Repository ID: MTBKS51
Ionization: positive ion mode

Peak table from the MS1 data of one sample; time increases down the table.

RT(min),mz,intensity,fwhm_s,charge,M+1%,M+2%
14.50,536.520,1.2e2,29,-,-,-
14.50,512.518,5.9e1,6,-,-,-
14.52,143.967,8.8e1,34,-,-,-
14.52,491.447,8.7e1,17,-,-,-
14.52,428.429,8.4e1,8,-,-,-
14.52,434.381,7.4e1,28,-,-,-
14.52,565.556,5.9e1,5,-,-,-
14.52,284.918,5.1e1,13,-,-,-
14.52,535.507,4.8e1,7,-,-,-
14.53,436.397,1.2e2,68,-,-,-
14.53,479.445,1.0e2,18,-,-,-
14.53,448.394,9.5e1,11,-,-,-
14.53,526.548,4.8e1,7,-,-,-
14.53,658.635,4.0e1,5,-,-,-
14.54,481.461,9.1e1,12,-,-,-
14.54,493.460,8.6e1,18,-,-,-
14.54,503.439,6.9e1,3,-,-,-
14.54,423.372,6.7e1,5,-,-,-
14.54,571.479,6.6e1,5,-,-,-
14.54,485.389,5.9e1,11,-,-,-
14.54,335.288,5.6e1,6,-,-,-
14.54,149.031,4.0e1,6,-,-,-
14.54,465.422,1.1e2,2,-,-,-
14.54,367.201,5.7e1,7,-,-,-
14.54,660.639,4.4e1,6,-,-,-
14.55,563.540,5.4e1,4,-,-,-
14.55,575.536,5.0e1,12,-,-,-
14.55,391.294,4.1e1,15,-,-,-
14.56,223.994,1.1e2,3,-,-,-
14.56,411.370,4.9e1,5,-,-,-
14.56,585.497,4.6e1,7,-,-,-
14.56,397.351,4.5e1,10,-,-,-
14.57,528.432,1.3e2,6,-,-,-
14.57,486.413,5.7e1,6,-,-,-
14.57,435.376,5.3e1,5,-,-,-
14.57,603.568,4.7e1,9,-,-,-
14.57,113.970,3.9e1,18,-,-,-
14.58,453.428,1.1e2,24,-,-,-
14.58,702.543,7.9e1,22,-,-,-
14.58,141.965,6.3e1,5,-,-,-
14.58,423.361,6.0e1,4,-,-,-
14.58,581.578,5.0e1,6,-,-,-
14.58,243.892,5.0e1,38,-,-,-
14.59,505.459,8.6e1,18,-,-,-
14.59,618.594,8.4e1,14,-,-,-
14.59,557.468,4.7e1,3,-,-,-
14.59,656.606,4.1e1,8,-,-,-
14.60,256.268,1.4e2,5,-,-,-
14.60,186.987,9.4e1,17,-,-,-
14.60,588.550,8.5e1,19,-,-,-
14.60,489.432,7.3e1,8,-,-,-
14.60,582.587,7.1e1,5,-,-,-
14.60,549.522,6.7e1,8,-,-,-
14.60,366.330,6.1e1,7,-,-,-
14.60,648.637,5.6e1,6,-,-,-
14.60,575.542,5.1e1,6,-,-,-
14.60,501.425,4.9e1,9,-,-,-
14.60,524.514,1.1e2,10,-,-,-
14.60,451.413,8.9e1,18,-,-,-
14.60,495.474,7.0e1,9,-,-,-
14.60,500.426,5.9e1,22,-,-,-
14.61,644.610,5.5e1,14,-,-,-
14.61,545.478,4.7e1,4,-,-,-
14.62,634.630,7.3e1,6,-,-,-
14.62,482.396,7.2e1,5,-,-,-
14.62,648.647,7.0e1,6,-,-,-
14.62,440.361,6.5e1,4,-,-,-
14.62,394.354,6.2e1,5,-,-,-
14.62,461.394,5.4e1,6,-,-,-
14.63,455.441,9.3e1,3,-,-,-
14.63,658.513,9.2e1,18,-,-,-
14.63,584.494,8.3e1,6,-,-,-
14.63,632.618,7.4e1,8,-,-,-
14.63,610.623,5.9e1,15,-,-,-
14.63,577.554,5.9e1,8,-,-,-
14.63,596.619,5.4e1,4,-,-,-
14.63,612.556,5.3e1,3,-,-,-
14.63,547.504,4.9e1,16,-,-,-
14.63,499.409,4.3e1,3,-,-,-
14.63,790.591,4.2e1,10,-,-,-
14.64,530.473,9.1e1,4,-,-,-
14.64,632.608,7.6e1,26,-,-,-
14.64,396.352,7.4e1,16,-,-,-
14.64,644.604,5.8e1,3,-,-,-
14.64,335.279,5.4e1,8,-,-,-
14.64,660.643,4.6e1,5,-,-,-
14.65,441.428,8.2e1,19,-,-,-
14.65,470.479,7.1e1,6,-,-,-
14.65,746.566,6.3e1,15,-,-,-
14.65,445.346,6.0e1,5,-,-,-
14.65,446.379,5.8e1,13,-,-,-
14.65,366.320,5.7e1,14,-,-,-
14.65,411.377,5.1e1,3,-,-,-
14.65,794.501,5.0e1,5,-,-,-
14.65,559.508,4.3e1,7,-,-,-
14.65,424.390,1.4e2,20,-,-,-
14.65,436.393,1.2e2,4,-,-,-
14.65,636.643,5.9e1,5,-,-,-
14.65,241.892,4.6e1,8,-,-,-
14.66,482.474,1.6e2,9,-,-,-
14.66,256.270,1.5e2,13,-,-,-
14.66,467.445,1.4e2,21,-,-,-
14.66,618.604,8.6e1,4,-,-,-
14.66,486.419,6.6e1,5,-,-,-
14.66,526.540,6.0e1,5,-,-,-
14.66,498.503,6.0e1,6,-,-,-
14.66,447.373,5.6e1,9,-,-,-
14.66,485.395,5.1e1,5,-,-,-
14.66,420.365,5.1e1,46,-,-,-
14.66,642.597,4.8e1,7,-,-,-
14.66,149.029,4.2e1,8,-,-,-
14.66,617.581,4.1e1,4,-,-,-
14.66,115.970,3.9e1,9,-,-,-
14.67,564.547,1.4e2,19,1,44,-
14.67,576.548,1.2e2,25,-,-,-
14.67,568.579,7.6e1,11,-,-,-
14.67,551.528,7.1e1,5,-,-,-
14.67,509.494,6.6e1,5,-,-,-
14.67,434.377,6.4e1,4,-,-,-
14.67,409.368,4.7e1,8,-,-,-
14.67,662.655,4.6e1,15,-,-,-
14.68,637.309,1.6e2,6,1,47,-
14.68,496.484,1.5e2,6,-,-,-
14.68,488.433,1.3e2,6,-,-,-
14.68,524.518,1.2e2,5,-,-,-
14.68,514.442,8.6e1,13,-,-,-
14.68,500.431,8.3e1,3,-,-,-
14.68,423.368,8.1e1,7,-,-,-
14.68,595.604,6.4e1,10,-,-,-
14.68,605.587,6.3e1,12,-,-,-
14.68,427.406,6.2e1,10,-,-,-
14.68,644.614,6.1e1,3,-,-,-
14.68,654.342,4.3e1,8,-,-,-
14.68,457.459,4.2e1,3,-,-,-
14.68,368.319,4.1e1,6,-,-,-
14.69,606.599,1.2e2,23,-,-,-
14.69,489.428,8.6e1,16,-,-,-
14.69,398.382,4.9e1,18,-,-,-
14.69,664.676,4.5e1,3,-,-,-
14.69,473.387,4.1e1,7,-,-,-
14.70,586.517,9.0e1,3,-,-,-
14.70,525.513,5.6e1,9,-,-,-
14.70,458.380,5.1e1,7,-,-,-
14.70,380.339,4.8e1,11,-,-,-
14.71,614.519,1.4e2,13,-,-,-
14.71,470.471,1.1e2,7,-,-,-
14.71,507.480,9.3e1,7,-,-,-
14.71,554.570,9.3e1,8,-,-,-
14.71,596.609,8.5e1,11,-,-,-
14.71,622.630,8.1e1,19,-,-,-
14.71,394.349,5.3e1,7,-,-,-
14.71,515.444,5.1e1,14,-,-,-
14.71,443.340,4.4e1,6,-,-,-
14.71,379.312,4.2e1,16,-,-,-
14.71,606.590,9.4e1,9,-,-,-
14.71,543.462,7.2e1,3,-,-,-
14.71,628.574,7.1e1,8,-,-,-
14.71,425.389,6.6e1,5,-,-,-
14.71,485.399,6.4e1,4,-,-,-
14.71,571.485,6.1e1,5,-,-,-
14.71,539.538,5.7e1,7,-,-,-
14.71,609.617,5.6e1,10,-,-,-
14.71,419.341,5.0e1,10,-,-,-
14.71,581.579,5.0e1,7,-,-,-
14.71,443.449,4.8e1,16,-,-,-
14.71,649.642,3.9e1,10,-,-,-
14.72,335.280,6.2e1,12,-,-,-
14.72,487.394,5.5e1,5,-,-,-
14.72,472.400,5.4e1,3,-,-,-
14.72,616.455,5.3e1,9,-,-,-
14.72,633.616,5.0e1,3,-,-,-
14.73,558.501,9.3e1,17,-,-,-
14.73,565.560,6.0e1,5,-,-,-
14.73,612.546,4.6e1,3,-,-,-
14.73,433.355,4.6e1,9,-,-,-
14.74,621.616,5.4e1,8,-,-,-
14.74,559.408,4.6e1,5,-,-,-
14.75,474.411,9.6e1,43,-,-,-
14.75,396.350,7.8e1,9,-,-,-
14.76,469.459,9.3e1,6,-,-,-
14.76,582.584,7.8e1,3,-,-,-
14.76,636.637,7.7e1,7,-,-,-
14.76,398.379,5.0e1,11,-,-,-
14.76,626.565,4.4e1,6,-,-,-
14.76,703.531,4.3e1,5,-,-,-
14.76,397.348,4.0e1,3,-,-,-
14.76,497.486,8.4e1,10,-,-,-
14.76,432.361,4.1e1,13,-,-,-
14.77,488.428,1.3e2,21,-,-,-
14.77,491.441,1.1e2,18,-,-,-
14.77,650.653,5.8e1,8,1,49,-
14.77,585.506,4.9e1,12,-,-,-
14.77,573.511,4.7e1,5,-,-,-
14.77,401.297,3.9e1,14,-,-,-
14.78,602.567,1.0e2,13,-,-,-
14.78,553.547,8.4e1,15,-,-,-
14.78,446.380,6.9e1,11,-,-,-
14.78,366.325,6.0e1,12,-,-,-
14.78,541.558,3.9e1,3,-,-,-
14.79,462.412,1.3e2,31,-,-,-
